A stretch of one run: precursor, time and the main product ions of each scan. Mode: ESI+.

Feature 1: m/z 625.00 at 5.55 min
84.960/48%|91.055/38%|105.070/31%|115.055/32%|119.086/28%|133.088/28%|151.063/50%|152.066/28%|199.135/34%|201.047/46%|226.160/48%|228.176/62%|230.191/33%|238.159/37%|242.191/28%|279.094/48%|300.197/89%|329.177/34%|373.207/41%|375.234/100%|387.199/28%|389.212/67%|419.260/40%|475.253/47%|481.275/33%|483.271/31%|499.265/35%|501.283/46%|503.298/48%|507.273/31%|535.289/34%|537.322/39%|564.361/30%|581.316/30%|589.319/79%|603.389/47%

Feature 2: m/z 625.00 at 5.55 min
84.960/54%|91.055/34%|105.070/27%|115.054/28%|119.086/31%|151.063/56%|152.065/34%|199.136/60%|201.048/57%|226.160/65%|228.175/89%|230.192/36%|238.159/35%|240.175/30%|242.190/32%|279.093/54%|300.196/95%|329.174/29%|373.205/41%|375.234/100%|389.210/80%|419.259/57%|475.251/45%|481.276/32%|483.274/33%|499.264/34%|501.283/38%|503.298/67%|507.275/30%|535.288/36%|537.322/45%|564.363/35%|581.315/33%|585.380/33%|589.317/63%|603.389/82%

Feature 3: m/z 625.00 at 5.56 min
84.960/51%|91.055/45%|115.054/35%|151.063/63%|152.065/37%|199.137/67%|201.049/62%|224.144/40%|226.159/73%|228.175/100%|238.160/55%|279.093/54%|300.197/70%|329.176/31%|373.203/45%|375.235/94%|389.212/88%|391.209/31%|419.260/68%|423.240/32%|431.223/33%|475.252/40%|477.251/33%|481.271/32%|499.267/43%|501.281/44%|503.297/57%|507.274/37%|535.290/44%|537.322/49%|564.363/31%|581.314/32%|585.380/33%|589.319/67%|603.390/79%|604.392/33%

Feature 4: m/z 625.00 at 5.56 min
84.961/60%|91.055/41%|105.070/37%|119.086/35%|128.063/30%|151.064/81%|152.065/35%|199.137/53%|201.049/66%|224.143/57%|226.160/76%|228.175/83%|230.191/32%|238.160/63%|240.176/34%|242.190/29%|252.175/31%|279.094/59%|300.197/34%|373.201/44%|375.235/76%|389.211/100%|391.208/35%|419.261/88%|423.238/32%|431.225/51%|481.275/49%|499.265/37%|501.281/43%|503.298/42%|507.276/35%|535.289/50%|537.322/52%|564.363/34%|589.318/71%|603.389/59%

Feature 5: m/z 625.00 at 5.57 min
84.960/55%|91.054/38%|105.070/34%|115.054/31%|119.086/32%|151.064/82%|152.066/35%|199.137/29%|201.048/63%|224.144/60%|226.160/70%|228.174/63%|238.159/60%|240.175/38%|252.176/34%|279.094/61%|349.199/30%|373.203/48%|375.235/58%|389.212/88%|391.209/36%|398.217/29%|419.261/100%|423.239/28%|431.225/70%|477.248/32%|481.273/57%|499.263/30%|501.281/39%|503.297/35%|507.277/28%|535.288/48%|537.324/54%|538.297/31%|589.320/79%|603.388/31%

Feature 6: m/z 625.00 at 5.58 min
84.960/39%|91.055/31%|105.070/25%|112.113/24%|115.054/27%|119.086/28%|128.063/21%|151.063/70%|152.067/27%|201.048/43%|224.143/37%|226.160/32%|228.174/52%|230.191/22%|238.160/56%|240.175/51%|279.094/43%|345.132/23%|373.205/32%|375.234/33%|389.211/66%|391.209/27%|393.221/21%|398.218/33%|419.260/100%|431.224/71%|463.287/24%|477.245/26%|481.275/46%|499.268/32%|501.282/27%|535.288/42%|537.324/43%|538.297/51%|538.797/28%|589.320/74%

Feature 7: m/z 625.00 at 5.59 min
84.960/44%|91.055/35%|105.070/27%|112.112/26%|115.054/32%|119.085/25%|151.062/60%|152.064/24%|201.048/47%|222.127/25%|223.135/26%|224.144/26%|226.160/28%|228.175/62%|238.159/57%|240.175/90%|279.093/41%|333.254/24%|345.132/22%|375.234/25%|389.211/55%|391.210/23%|398.220/38%|419.261/100%|431.224/64%|433.240/23%|477.253/31%|481.274/38%|499.267/26%|501.281/28%|535.289/42%|537.323/47%|538.297/85%|538.796/37%|539.298/23%|589.319/58%

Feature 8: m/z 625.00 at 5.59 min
84.960/35%|91.055/24%|105.070/21%|112.113/25%|115.054/26%|119.086/19%|133.088/20%|151.063/47%|152.067/22%|157.094/20%|201.047/38%|223.136/25%|226.160/26%|228.175/60%|238.159/49%|240.175/93%|279.094/35%|328.191/26%|333.255/19%|375.234/19%|389.209/39%|391.210/19%|398.217/22%|419.261/80%|420.265/20%|431.225/35%|477.253/26%|481.273/25%|499.267/21%|501.285/22%|535.289/34%|537.323/32%|538.296/100%|538.797/44%|539.300/22%|589.320/39%

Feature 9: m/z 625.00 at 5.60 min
84.960/30%|91.054/23%|105.070/16%|112.112/17%|115.054/27%|119.086/18%|127.053/20%|133.087/23%|151.064/42%|152.066/17%|201.048/30%|213.150/20%|222.128/18%|223.136/19%|226.158/24%|228.175/54%|238.160/60%|239.163/15%|240.175/96%|277.105/16%|279.094/30%|328.191/45%|389.214/23%|419.261/79%|431.225/23%|463.288/17%|477.259/33%|481.274/24%|499.265/17%|501.282/21%|535.288/33%|537.322/27%|538.297/100%|538.796/49%|539.297/22%|589.320/33%

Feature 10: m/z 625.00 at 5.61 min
84.960/33%|91.054/26%|105.069/21%|115.055/34%|119.086/20%|127.054/28%|151.064/43%|152.065/20%|201.048/34%|213.152/20%|226.159/28%|228.175/53%|238.160/95%|239.164/22%|240.175/100%|241.180/17%|277.105/20%|279.094/33%|328.191/74%|329.189/33%|419.261/93%|420.265/19%|423.238/18%|431.225/18%|469.203/19%|477.261/40%|481.273/24%|485.273/19%|501.284/21%|525.266/20%|535.289/30%|537.325/36%|538.297/83%|538.798/34%|539.297/17%|589.318/29%

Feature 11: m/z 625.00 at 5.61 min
84.960/27%|91.055/24%|105.069/17%|115.054/35%|119.086/17%|127.054/24%|128.062/19%|151.063/39%|157.095/17%|201.048/36%|226.159/28%|228.174/31%|238.159/100%|239.163/22%|240.175/72%|277.105/23%|279.094/36%|328.191/63%|329.189/33%|389.202/19%|419.261/81%|421.230/19%|423.239/17%|463.287/17%|469.205/17%|477.261/30%|481.275/23%|483.272/18%|485.271/24%|501.283/18%|525.265/21%|535.290/20%|537.323/31%|538.298/38%|538.797/17%|589.317/23%

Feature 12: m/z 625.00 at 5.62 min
84.960/33%|91.055/30%|105.070/24%|115.054/37%|119.086/20%|123.044/23%|127.054/29%|151.063/40%|201.048/37%|210.128/19%|226.160/32%|228.175/26%|238.159/99%|239.162/22%|240.175/63%|277.105/28%|279.094/39%|328.191/48%|329.178/20%|391.209/20%|419.261/100%|420.266/20%|423.241/21%|427.195/20%|463.285/25%|477.267/25%|479.154/23%|481.279/22%|483.270/23%|485.274/26%|501.283/22%|525.265/23%|535.290/21%|537.322/37%|538.297/19%|589.318/34%

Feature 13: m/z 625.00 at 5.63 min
84.960/31%|91.054/26%|105.069/21%|115.054/33%|119.086/19%|123.044/29%|127.054/26%|128.062/20%|151.064/42%|152.064/19%|201.049/40%|210.127/19%|226.160/32%|229.106/23%|238.160/74%|240.175/58%|244.206/19%|265.106/21%|279.094/38%|325.125/19%|328.191/25%|349.196/21%|398.221/22%|419.261/100%|420.265/19%|433.241/19%|463.288/26%|477.264/25%|479.153/23%|483.272/38%|485.273/18%|496.071/21%|498.067/24%|501.283/20%|537.322/34%|589.318/39%

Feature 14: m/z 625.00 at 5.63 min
84.960/33%|91.054/22%|105.070/24%|115.054/26%|119.086/18%|123.044/35%|133.089/23%|151.063/35%|152.065/22%|173.049/20%|201.048/38%|210.127/19%|226.159/27%|229.105/20%|238.159/48%|240.175/53%|265.105/18%|279.094/35%|315.179/19%|325.124/19%|398.218/21%|419.260/100%|420.262/20%|433.241/22%|463.287/29%|477.254/26%|479.153/21%|481.275/18%|483.272/36%|496.070/20%|498.067/19%|499.266/18%|501.283/18%|537.323/33%|581.318/18%|589.320/42%

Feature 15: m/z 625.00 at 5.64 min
84.960/29%|91.054/21%|105.069/23%|115.054/21%|119.086/16%|123.044/39%|133.088/18%|151.062/34%|201.049/30%|208.113/40%|210.128/17%|224.143/20%|226.159/26%|238.159/33%|240.175/48%|265.106/17%|279.093/33%|315.179/18%|325.124/21%|338.211/18%|357.203/23%|398.218/24%|419.261/100%|420.264/18%|423.238/17%|427.194/17%|433.238/24%|463.286/28%|477.256/23%|479.153/19%|483.272/30%|499.267/18%|501.282/19%|535.290/17%|537.323/31%|589.319/40%

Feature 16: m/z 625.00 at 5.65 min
84.960/25%|91.055/18%|105.070/18%|115.054/19%|123.044/32%|151.062/30%|152.064/19%|165.071/17%|193.089/20%|201.048/27%|208.113/100%|209.117/29%|210.128/16%|224.143/19%|226.160/23%|238.159/22%|240.175/40%|265.105/14%|279.094/27%|315.180/14%|325.125/15%|338.211/28%|357.203/28%|373.200/16%|398.219/15%|407.202/15%|419.261/89%|420.265/18%|427.195/15%|433.239/19%|463.287/21%|477.253/19%|483.270/18%|501.282/15%|537.324/24%|589.318/31%

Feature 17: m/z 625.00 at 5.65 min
84.960/9%|91.054/6%|105.070/7%|115.054/7%|123.044/10%|151.062/11%|152.064/8%|165.070/11%|191.075/6%|192.081/6%|193.089/17%|201.048/10%|207.105/9%|208.113/100%|209.116/22%|210.124/6%|222.128/13%|224.144/7%|226.159/9%|238.160/9%|240.175/15%|265.105/7%|279.093/11%|338.211/18%|357.203/14%|373.199/10%|407.203/6%|419.260/31%|420.264/6%|433.241/8%|463.285/10%|477.252/6%|479.152/6%|537.323/9%|560.308/6%|589.320/15%

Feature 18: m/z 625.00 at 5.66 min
84.960/4%|91.055/3%|105.069/3%|115.054/3%|151.061/5%|152.062/5%|165.070/9%|191.073/4%|192.080/5%|193.089/16%|194.093/3%|201.048/5%|203.107/3%|207.105/8%|208.113/100%|209.116/20%|210.124/4%|222.128/13%|223.133/4%|226.160/4%|238.159/3%|240.174/7%|265.105/4%|279.094/5%|325.125/3%|338.212/9%|357.203/8%|373.199/8%|419.261/15%|420.262/3%|433.237/4%|463.286/5%|479.151/4%|537.322/3%|560.310/5%|589.320/9%

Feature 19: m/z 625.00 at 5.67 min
84.960/3%|115.055/2%|151.061/4%|152.063/5%|165.070/8%|166.076/3%|191.073/4%|192.081/5%|193.089/15%|194.093/3%|201.048/3%|203.107/3%|206.099/3%|207.105/8%|208.112/100%|208.259/4%|209.116/18%|210.125/3%|222.128/14%|223.131/3%|226.159/3%|240.175/4%|265.106/2%|279.094/3%|287.090/2%|325.126/2%|338.212/4%|357.204/6%|373.198/7%|419.261/10%|433.239/3%|463.286/4%|479.153/3%|560.308/5%|560.810/2%|589.320/7%

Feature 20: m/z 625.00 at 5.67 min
84.960/2%|115.054/2%|139.041/2%|151.060/3%|152.062/4%|165.070/8%|166.075/3%|191.075/4%|192.081/6%|193.089/15%|194.094/3%|201.048/2%|203.107/2%|206.097/3%|207.105/8%|208.113/100%|208.259/4%|209.116/18%|210.123/3%|222.129/15%|223.132/3%|226.159/3%|240.176/3%|265.107/2%|279.094/3%|287.090/2%|325.125/2%|357.204/4%|373.199/7%|419.262/8%|439.195/2%|463.287/3%|479.153/3%|560.309/6%|560.811/3%|589.319/6%

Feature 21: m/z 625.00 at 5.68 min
84.960/3%|139.040/2%|151.061/4%|152.063/5%|165.070/9%|166.076/3%|191.074/3%|192.081/5%|193.089/16%|194.094/2%|201.047/3%|203.107/3%|206.098/3%|207.105/8%|208.113/100%|208.259/4%|209.116/17%|210.122/2%|222.128/15%|223.133/3%|226.159/4%|228.174/2%|240.175/3%|265.108/2%|279.094/2%|325.125/3%|357.203/4%|373.199/8%|419.261/7%|420.232/3%|439.194/3%|463.287/3%|479.152/3%|560.309/8%|560.811/4%|589.319/5%

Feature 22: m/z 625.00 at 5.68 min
84.960/3%|151.062/5%|152.063/5%|165.070/9%|191.073/4%|192.081/5%|193.089/16%|194.094/3%|201.048/3%|206.098/3%|207.105/8%|208.113/100%|208.259/3%|209.116/16%|210.125/4%|222.129/14%|226.160/7%|228.175/4%|240.175/4%|277.179/3%|279.094/3%|315.179/3%|325.126/4%|357.205/4%|373.199/7%|419.261/9%|420.236/4%|427.195/3%|433.242/3%|439.195/4%|463.286/6%|475.253/3%|479.152/4%|560.309/8%|560.809/3%|589.319/5%

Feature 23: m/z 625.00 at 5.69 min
84.960/6%|91.055/4%|151.062/9%|152.064/7%|165.069/9%|191.073/5%|192.081/5%|193.089/16%|201.048/7%|207.105/8%|208.112/100%|209.116/16%|210.126/5%|222.128/13%|226.159/11%|228.175/8%|238.159/5%|240.175/7%|265.106/4%|277.179/5%|279.094/6%|315.179/7%|325.124/7%|357.202/4%|373.198/7%|419.260/14%|420.233/4%|427.194/6%|433.239/6%|439.194/7%|463.287/11%|475.252/7%|477.251/5%|479.152/5%|560.308/7%|589.320/7%

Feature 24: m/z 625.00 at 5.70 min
84.960/12%|91.054/10%|105.069/9%|115.054/8%|119.086/8%|151.064/17%|152.064/11%|165.070/10%|193.089/17%|199.138/8%|201.047/13%|207.104/9%|208.113/100%|209.117/18%|210.126/8%|222.129/14%|226.159/19%|228.175/14%|238.159/10%|240.175/19%|277.177/7%|279.094/13%|315.178/17%|325.125/12%|373.199/8%|419.261/21%|427.195/11%|433.240/10%|463.286/22%|469.112/10%|475.251/15%|477.251/11%|479.152/10%|501.281/7%|527.334/11%|589.321/11%

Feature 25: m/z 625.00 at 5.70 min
84.960/23%|91.054/18%|105.069/17%|115.054/17%|119.086/17%|151.063/35%|152.065/20%|165.070/18%|193.089/20%|201.048/26%|208.113/100%|209.117/21%|210.128/17%|222.128/17%|226.160/39%|228.176/24%|237.076/15%|238.160/23%|240.175/53%|265.107/15%|279.094/29%|315.178/36%|325.125/21%|419.261/43%|427.197/18%|433.240/21%|463.288/51%|469.112/27%|475.252/33%|477.248/23%|479.152/20%|483.271/18%|491.268/15%|501.275/15%|527.334/22%|589.318/20%

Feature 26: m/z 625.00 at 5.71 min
84.960/34%|91.054/28%|105.069/29%|115.055/24%|119.086/23%|151.063/55%|152.064/25%|173.047/26%|201.048/40%|208.112/84%|209.119/22%|210.128/26%|222.128/23%|226.160/53%|228.175/23%|237.078/22%|238.159/33%|240.175/100%|242.191/23%|244.207/22%|265.108/23%|279.093/39%|315.178/60%|325.125/23%|419.261/51%|433.241/36%|463.286/82%|469.112/40%|475.252/50%|477.250/32%|479.152/28%|501.275/24%|519.279/21%|527.333/22%|581.350/23%|589.317/26%

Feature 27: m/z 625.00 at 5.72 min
84.960/38%|91.055/26%|105.069/28%|115.054/24%|119.086/23%|128.062/21%|133.101/21%|151.063/53%|152.066/25%|173.047/28%|201.048/40%|208.112/55%|210.128/30%|222.128/23%|226.159/43%|238.160/41%|240.175/100%|242.191/21%|244.207/21%|252.175/19%|279.093/38%|315.178/71%|419.260/42%|420.231/24%|425.181/20%|433.239/32%|463.287/87%|469.111/25%|475.252/48%|477.251/32%|479.152/28%|483.270/22%|501.278/25%|535.292/20%|581.350/21%|589.320/23%

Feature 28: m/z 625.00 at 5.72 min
84.960/36%|91.055/30%|105.069/27%|115.055/28%|119.086/25%|151.063/67%|152.067/23%|173.047/30%|201.048/37%|208.112/50%|210.129/36%|222.127/21%|226.159/42%|238.160/37%|240.175/100%|241.178/21%|242.189/21%|244.206/24%|249.113/43%|252.176/22%|279.093/41%|315.179/97%|389.195/21%|419.259/40%|420.231/38%|425.179/21%|427.192/23%|433.240/36%|463.287/91%|469.331/25%|475.251/53%|477.252/31%|479.152/27%|501.276/24%|581.349/25%|589.318/30%

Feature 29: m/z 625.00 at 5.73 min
84.960/32%|91.054/23%|105.069/17%|115.055/25%|119.086/20%|128.062/17%|151.064/58%|152.065/18%|173.046/23%|201.048/30%|208.112/27%|210.127/31%|226.159/30%|238.160/27%|240.175/72%|244.206/19%|249.113/63%|252.176/21%|279.093/32%|308.187/19%|315.178/100%|419.261/27%|420.232/34%|425.183/20%|427.197/28%|433.241/31%|463.287/71%|469.330/34%|475.251/42%|477.254/26%|479.152/20%|487.341/19%|527.283/19%|581.351/21%|582.322/20%|589.316/25%

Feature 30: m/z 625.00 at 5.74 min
84.960/25%|91.054/19%|105.069/21%|115.055/21%|119.086/21%|133.088/17%|151.063/54%|152.065/20%|173.048/24%|201.048/28%|208.112/19%|210.128/27%|219.066/18%|226.159/23%|238.160/18%|240.175/63%|244.206/16%|249.113/77%|252.174/19%|279.094/27%|315.178/100%|389.197/19%|420.232/30%|425.182/16%|427.195/38%|433.240/25%|463.287/62%|469.331/40%|475.251/37%|477.247/18%|479.153/16%|487.341/21%|527.280/24%|581.352/17%|582.321/23%|589.317/18%

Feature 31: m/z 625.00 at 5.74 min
84.960/22%|91.054/14%|105.069/17%|115.054/18%|119.086/17%|128.062/15%|151.063/46%|173.048/25%|201.047/24%|205.159/17%|208.112/16%|210.128/19%|219.066/17%|240.175/54%|249.113/80%|252.175/19%|279.094/22%|315.178/100%|316.183/17%|316.227/16%|420.233/24%|425.182/15%|427.195/41%|433.239/21%|439.320/22%|457.331/25%|463.287/56%|469.331/33%|475.252/32%|485.324/17%|487.341/20%|527.278/27%|581.352/16%|582.322/40%|582.823/19%|589.315/14%

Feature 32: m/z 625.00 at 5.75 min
84.960/17%|91.054/14%|105.069/17%|115.055/17%|119.086/16%|149.024/13%|151.064/44%|152.066/12%|173.046/17%|201.049/20%|205.160/17%|210.127/15%|226.159/14%|240.175/46%|249.113/58%|252.175/19%|279.094/19%|290.174/14%|315.178/100%|316.180/15%|316.228/20%|425.183/15%|427.195/29%|433.240/20%|439.320/27%|457.331/32%|463.288/50%|469.330/19%|475.253/23%|485.327/21%|527.279/26%|581.353/15%|582.322/51%|582.824/27%|583.327/13%|607.360/14%

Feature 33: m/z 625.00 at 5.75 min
84.960/15%|91.054/13%|105.068/11%|115.055/15%|149.024/14%|151.063/37%|152.065/12%|173.046/19%|201.047/17%|205.159/12%|210.128/13%|224.144/14%|226.159/15%|240.175/43%|249.112/33%|252.174/14%|279.093/14%|315.178/100%|316.181/16%|316.228/16%|389.201/13%|425.181/15%|427.195/14%|433.239/15%|439.320/24%|457.331/26%|463.287/45%|469.329/11%|475.252/15%|477.257/16%|485.325/15%|527.278/20%|581.349/12%|582.323/41%|582.825/21%|607.359/11%

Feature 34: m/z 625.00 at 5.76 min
84.960/14%|91.054/9%|105.070/9%|115.054/11%|138.092/12%|149.024/10%|151.063/31%|173.048/17%|201.048/15%|208.113/11%|210.127/13%|224.144/13%|226.159/16%|238.160/9%|240.175/35%|244.206/10%|249.113/12%|252.175/13%|277.142/10%|279.095/16%|315.178/100%|316.180/13%|389.198/10%|425.182/13%|433.240/14%|439.320/13%|457.330/14%|463.287/37%|475.251/10%|477.263/10%|485.326/10%|527.281/12%|581.351/10%|582.324/24%|582.825/10%|589.319/10%

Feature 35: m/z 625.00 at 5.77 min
84.960/12%|91.055/9%|105.069/9%|115.054/10%|138.092/9%|151.063/28%|152.066/8%|173.048/16%|201.048/10%|208.112/9%|209.122/9%|210.128/14%|224.144/15%|225.150/8%|226.160/15%|238.160/9%|240.175/33%|244.206/9%|252.175/11%|277.142/11%|278.172/8%|279.093/11%|315.178/100%|316.182/13%|389.195/8%|425.182/12%|433.240/12%|442.246/12%|463.287/34%|464.292/7%|475.252/9%|477.258/11%|521.291/8%|527.279/8%|581.349/8%|582.322/8%

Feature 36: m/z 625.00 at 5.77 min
84.960/10%|91.055/7%|105.070/6%|115.055/8%|119.086/6%|138.092/6%|151.063/23%|152.065/7%|173.046/12%|201.048/10%|208.112/8%|209.120/7%|210.128/11%|211.135/6%|224.143/13%|225.151/7%|226.159/12%|238.160/8%|240.175/29%|244.207/8%|252.175/8%|277.141/11%|279.094/11%|315.178/100%|316.182/14%|389.196/8%|403.229/6%|425.181/10%|433.241/8%|439.195/7%|442.246/11%|463.287/26%|464.291/6%|475.252/10%|477.264/8%|581.348/6%

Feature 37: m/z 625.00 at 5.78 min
84.960/9%|91.055/6%|115.055/8%|119.086/5%|151.063/23%|152.066/7%|173.048/12%|201.048/9%|208.113/8%|209.121/6%|210.128/9%|224.144/12%|225.151/6%|226.159/11%|238.160/7%|240.175/26%|241.178/5%|244.206/8%|252.175/8%|277.142/10%|279.093/9%|315.178/100%|316.182/15%|367.154/6%|389.195/7%|403.227/8%|411.165/5%|425.183/11%|433.238/6%|439.195/8%|442.246/7%|463.288/24%|475.253/10%|477.257/8%|483.272/6%|581.350/5%

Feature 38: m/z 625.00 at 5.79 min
84.960/8%|91.054/6%|105.070/5%|115.055/8%|119.086/5%|133.054/5%|151.063/25%|152.066/7%|173.047/13%|201.048/9%|208.113/8%|209.119/7%|210.128/7%|224.144/11%|225.151/6%|226.159/9%|238.159/9%|240.175/21%|244.207/9%|252.175/7%|277.142/7%|279.094/9%|315.178/100%|316.182/15%|345.174/6%|367.151/11%|373.216/6%|389.197/8%|403.230/7%|425.183/11%|433.240/5%|439.195/5%|463.288/25%|475.252/12%|477.265/7%|483.269/6%

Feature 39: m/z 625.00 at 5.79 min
84.960/9%|91.054/6%|115.054/8%|119.086/6%|151.063/27%|152.066/7%|173.047/14%|201.048/9%|208.112/10%|209.120/8%|210.127/7%|224.144/12%|225.151/5%|226.159/9%|238.159/11%|240.175/17%|244.207/11%|245.116/6%|252.175/7%|256.207/5%|277.143/5%|279.095/9%|315.178/100%|316.182/14%|345.171/9%|367.152/22%|382.202/5%|389.194/9%|390.224/6%|403.227/10%|425.183/14%|463.288/25%|464.291/5%|475.253/10%|477.261/9%|483.272/5%

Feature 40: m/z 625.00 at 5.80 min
84.960/9%|91.055/7%|105.069/6%|115.054/8%|119.086/6%|151.063/28%|152.066/8%|173.047/16%|201.048/11%|208.112/11%|209.120/8%|210.127/7%|221.127/8%|222.129/16%|224.143/12%|226.159/10%|238.159/14%|240.175/18%|244.207/13%|252.175/6%|256.207/6%|279.094/12%|303.206/9%|315.179/100%|316.181/14%|316.228/7%|345.170/13%|367.152/41%|368.156/8%|382.202/6%|389.197/10%|403.230/8%|425.184/16%|463.287/28%|464.291/6%|475.252/10%

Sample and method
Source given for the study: cover crops
Preparation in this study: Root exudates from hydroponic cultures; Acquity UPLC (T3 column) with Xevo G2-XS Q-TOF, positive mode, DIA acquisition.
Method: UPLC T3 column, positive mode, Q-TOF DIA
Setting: hydroponic
Material: root exudate
Title: CoverCrop RootExudates LCMS/MS DIA
MassIVE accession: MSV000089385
